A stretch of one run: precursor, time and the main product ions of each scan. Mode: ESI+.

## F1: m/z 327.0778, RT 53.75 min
56.994	8
73.052	9
91.108	5
99.025	10
221.124	73
224.975	30
226.900	5
228.878	5
234.079	6
238.988	100

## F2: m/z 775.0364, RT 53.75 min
314.346	38
315.318	74
383.968	31
425.857	47
467.931	67
509.838	100
513.821	50
541.869	80
577.992	28
715.018	60

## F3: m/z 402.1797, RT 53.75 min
99.053	100
100.067	41
171.091	19
221.048	24
222.006	32
225.031	48
226.037	57
239.123	28
240.048	36
296.157	43

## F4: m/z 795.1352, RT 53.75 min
102.140	100
103.132	6
184.080	6
239.205	4
552.005	12
583.965	13

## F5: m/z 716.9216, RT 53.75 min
385.878	47
399.805	47
427.813	98
441.835	42
469.864	64
511.946	100
515.769	40
564.901	48
579.934	72
606.994	47

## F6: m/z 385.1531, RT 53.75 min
72.974	22
149.013	22
221.137	25
222.989	30
225.023	66
226.027	29
227.080	100
241.005	50
300.862	20
358.730	33

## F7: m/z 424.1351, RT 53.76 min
56.952	7
80.910	7
88.018	11
88.976	5
99.058	100
102.096	12
239.110	7
353.662	21
354.067	22
381.942	8

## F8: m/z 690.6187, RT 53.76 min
102.054	14
123.147	7
147.136	13
161.050	9
175.203	7
184.105	14
243.212	7
369.340	100
465.182	7
525.026	8

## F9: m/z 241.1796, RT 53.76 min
54.929	89
56.937	100
69.014	90
71.061	40
82.994	69
97.097	37
102.138	97
121.119	40
185.067	46
222.956	56

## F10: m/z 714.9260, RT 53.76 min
383.823	100
425.844	96
440.690	30
467.895	72
482.829	34
509.858	75
513.806	47
541.843	46
577.958	53
605.117	60

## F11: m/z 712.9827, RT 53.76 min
381.809	44
423.979	48
438.915	43
466.160	49
481.077	26
492.797	34
507.893	100
575.955	36
588.791	38
602.870	55

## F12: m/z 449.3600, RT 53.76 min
70.982	20
73.913	34
88.012	36
95.032	21
102.066	100
200.863	24
285.117	28
346.116	24
355.178	77
415.122	38

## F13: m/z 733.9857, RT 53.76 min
102.130	100
183.953	41
414.007	18
427.665	17
510.950	15
511.675	15
515.034	18
539.258	21
542.823	23
549.988	20

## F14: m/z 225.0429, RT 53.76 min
54.992	100
72.991	18
83.085	49

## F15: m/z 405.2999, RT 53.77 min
56.965	26
70.985	60
148.934	51
222.078	17
226.095	27
227.092	29
227.744	21
228.141	15
298.039	38
405.299	100

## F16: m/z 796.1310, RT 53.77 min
102.096	100
183.922	23
388.715	10
501.156	7
533.957	6
554.744	7
555.891	20
587.943	6
678.158	6
739.608	7

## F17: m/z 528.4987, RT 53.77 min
88.018	6
102.092	100
103.143	20
104.096	27
183.994	38
511.374	7

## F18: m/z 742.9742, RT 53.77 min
411.918	34
426.655	31
453.671	26
454.041	33
468.677	29
496.024	50
509.920	29
510.882	85
537.934	94
619.850	100

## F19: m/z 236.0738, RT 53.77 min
56.945	69
57.977	35
58.949	20
95.095	37
102.114	25
105.034	13
140.993	53
179.007	30
180.006	64
218.970	100

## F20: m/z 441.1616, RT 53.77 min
99.002	100
351.945	20
352.333	12
356.776	15
371.000	10
381.324	5

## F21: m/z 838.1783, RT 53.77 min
184.046	90
240.829	22
356.832	25
510.927	28
526.110	29
552.175	19
552.737	73
553.080	100
584.918	66
652.687	24

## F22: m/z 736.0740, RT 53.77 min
74.038	10
102.121	100
103.120	7
425.840	13
509.724	15
524.771	11
525.127	8
551.108	5
551.973	34
657.990	11

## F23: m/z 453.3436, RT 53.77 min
102.091	53
209.221	13
210.148	12
226.207	8
336.305	9
355.865	7
389.740	7
411.370	6
417.292	6
435.320	100

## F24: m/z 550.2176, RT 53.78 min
221.024	5
223.133	5
239.184	7
240.092	7
241.123	6
356.753	30
384.759	100
426.792	65
468.886	37
510.887	18

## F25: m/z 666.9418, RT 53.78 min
135.064	6
147.133	11
161.109	18
369.367	100
458.811	12
500.920	8
515.882	15
542.703	8
543.008	8
624.986	13

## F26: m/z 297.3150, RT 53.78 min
54.892	24
56.958	25
69.029	15
73.006	25
81.054	15
91.080	28
224.981	29
225.920	19
226.985	100
229.026	15

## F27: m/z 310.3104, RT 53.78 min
58.931	35
59.997	15
68.969	13
97.024	21
101.010	100
109.000	10
148.980	14
265.129	14
293.254	19
310.306	35

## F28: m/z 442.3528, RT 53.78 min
58.966	19
60.014	7
88.091	100
99.023	32
100.018	13
102.073	19
197.085	7
353.291	16
356.687	11
373.013	6

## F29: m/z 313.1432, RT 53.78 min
56.953	44
81.060	49
91.043	96
92.039	38
93.069	39
121.070	55
139.077	100
148.946	61
203.185	78
226.155	57

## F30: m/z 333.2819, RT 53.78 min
57.021	56
95.128	53
97.076	78
120.998	57
133.066	87
149.021	51
163.079	53
197.046	100
273.031	49
315.222	94

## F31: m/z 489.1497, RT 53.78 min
73.045	24
74.011	47
105.004	100
122.917	54
201.979	18
325.161	21
328.339	17
401.001	87
411.080	64
418.851	80

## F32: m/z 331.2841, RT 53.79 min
56.965	15
71.065	11
81.025	10
83.098	12
85.100	10
91.037	11
98.980	100
108.982	12
271.079	18
313.209	18

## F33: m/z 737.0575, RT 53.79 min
88.077	24
384.801	32
426.758	33
468.676	49
510.690	37
511.042	60
525.804	52
553.032	100
584.961	40
659.043	19

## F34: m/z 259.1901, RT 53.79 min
54.919	66
57.017	68
85.096	54
98.963	100
101.016	50
111.045	48
122.990	100
129.058	58
146.908	44
161.064	70

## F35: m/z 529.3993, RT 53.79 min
102.062	100
103.129	27
104.130	32
184.017	45
511.348	8
529.406	40

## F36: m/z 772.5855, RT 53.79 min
149.026	7
167.013	4
184.104	100
221.121	9
224.941	18
239.035	15
295.037	6
299.217	7
369.086	6

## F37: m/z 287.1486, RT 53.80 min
62.930	20
69.038	47
81.056	16
95.029	19
99.073	100
123.094	20
124.931	17
161.066	24
177.095	14
269.135	26

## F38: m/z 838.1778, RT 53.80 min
102.127	100
184.133	16
426.364	15
500.835	13
544.239	11
552.716	25
554.112	13
558.384	10
585.828	23
605.144	11

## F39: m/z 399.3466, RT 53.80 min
56.923	65
71.104	26
101.003	29
102.081	32
199.128	40
249.074	67
267.125	91
295.197	37
358.855	63
372.814	100

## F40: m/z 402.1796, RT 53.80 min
71.037	47
148.962	100
223.030	32
225.058	36
225.943	34
227.098	36
228.041	46
241.015	36
298.164	49
301.249	30

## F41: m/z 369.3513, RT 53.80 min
56.986	18
71.069	21
72.997	33
91.017	35
101.084	49
111.057	78
129.001	100
147.092	45
284.993	50
355.102	19

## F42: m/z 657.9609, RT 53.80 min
326.893	35
334.906	27
449.905	60
483.587	29
491.911	94
506.780	46
521.389	32
533.819	100
615.754	47
616.092	44

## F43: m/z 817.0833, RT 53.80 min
184.135	100
276.043	8
383.948	10
425.947	12
462.703	12
494.767	8
524.914	18
552.037	12
745.339	8
756.848	12

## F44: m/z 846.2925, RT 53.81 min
148.954	65
221.074	89
225.144	77
226.985	42
239.041	100
280.818	30
299.070	71
313.209	23
523.846	25
575.586	38

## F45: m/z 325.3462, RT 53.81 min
54.990	19
56.993	100
68.984	38
70.981	45
82.989	50
85.054	38
102.114	28
111.021	24
125.095	15
191.204	20

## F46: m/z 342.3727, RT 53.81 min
56.910	100
71.055	34
72.988	28
81.024	18
85.115	39
91.029	31
97.054	27
98.968	49
99.985	19
102.089	25

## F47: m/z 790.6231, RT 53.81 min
184.007	100
185.044	18
186.166	11
607.580	6

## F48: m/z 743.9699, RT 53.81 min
412.704	48
455.047	13
469.675	18
483.814	16
484.757	15
496.857	56
511.909	63
538.813	92
578.781	27
620.751	100

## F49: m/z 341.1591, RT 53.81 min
54.927	15
57.010	21
71.055	16
72.957	100
81.020	7
91.087	92
95.078	8
99.060	97
324.889	28
325.279	7

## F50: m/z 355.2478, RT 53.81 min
57.028	17
72.994	64
91.034	65
149.033	5
224.996	5
249.261	12
267.039	8
268.945	18
276.969	5
285.071	100

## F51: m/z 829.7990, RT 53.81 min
95.035	6
184.101	51
272.066	9
398.711	9
523.589	21
570.271	10
570.641	100
571.121	10
588.356	6
646.516	9

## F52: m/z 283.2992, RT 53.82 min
54.939	10
88.030	36
142.076	100

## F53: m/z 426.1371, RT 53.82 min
88.104	6
101.103	28
229.019	60
271.014	39
289.063	9
349.200	8
354.883	6
355.781	100
383.469	7
383.949	23

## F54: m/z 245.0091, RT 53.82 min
54.893	48
81.078	30
83.025	70
84.053	63
99.008	100
118.991	82
143.008	33
160.980	51
163.040	78
174.964	30

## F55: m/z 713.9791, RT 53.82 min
354.716	24
382.657	57
397.837	15
424.844	47
439.798	16
466.975	50
481.831	22
508.900	100
512.735	42
576.857	58

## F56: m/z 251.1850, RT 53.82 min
56.959	47
58.894	100
59.909	28
100.994	24
102.100	84
121.140	18
149.021	15
196.119	35
234.093	45
235.126	75

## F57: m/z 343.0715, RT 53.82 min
56.921	31
72.907	50
91.103	89
102.100	60
105.046	67
163.033	100
254.922	59
255.303	36
282.797	29
327.089	63

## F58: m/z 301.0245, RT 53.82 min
95.128	33
99.065	39
109.024	57
113.112	83
131.118	31
133.006	57
240.907	29
254.871	83
255.227	100
283.340	83

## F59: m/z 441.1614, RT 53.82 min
58.971	23
87.995	100
99.050	74
100.094	23
117.135	8
353.286	20
357.205	8
357.981	12
371.739	51
372.318	9

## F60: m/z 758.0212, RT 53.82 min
184.045	100
239.022	16
281.089	12
299.041	74
355.137	20
359.012	39
384.768	13
414.977	25
429.026	22
552.941	21

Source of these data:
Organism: Homo sapiens
Instrument: Orbitrap Eclipse
Preparation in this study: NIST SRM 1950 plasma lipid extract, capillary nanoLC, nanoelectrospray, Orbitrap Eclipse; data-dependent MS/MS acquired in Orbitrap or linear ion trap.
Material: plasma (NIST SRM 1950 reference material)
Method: MS/MS in quadrupole linear ion trap
Title: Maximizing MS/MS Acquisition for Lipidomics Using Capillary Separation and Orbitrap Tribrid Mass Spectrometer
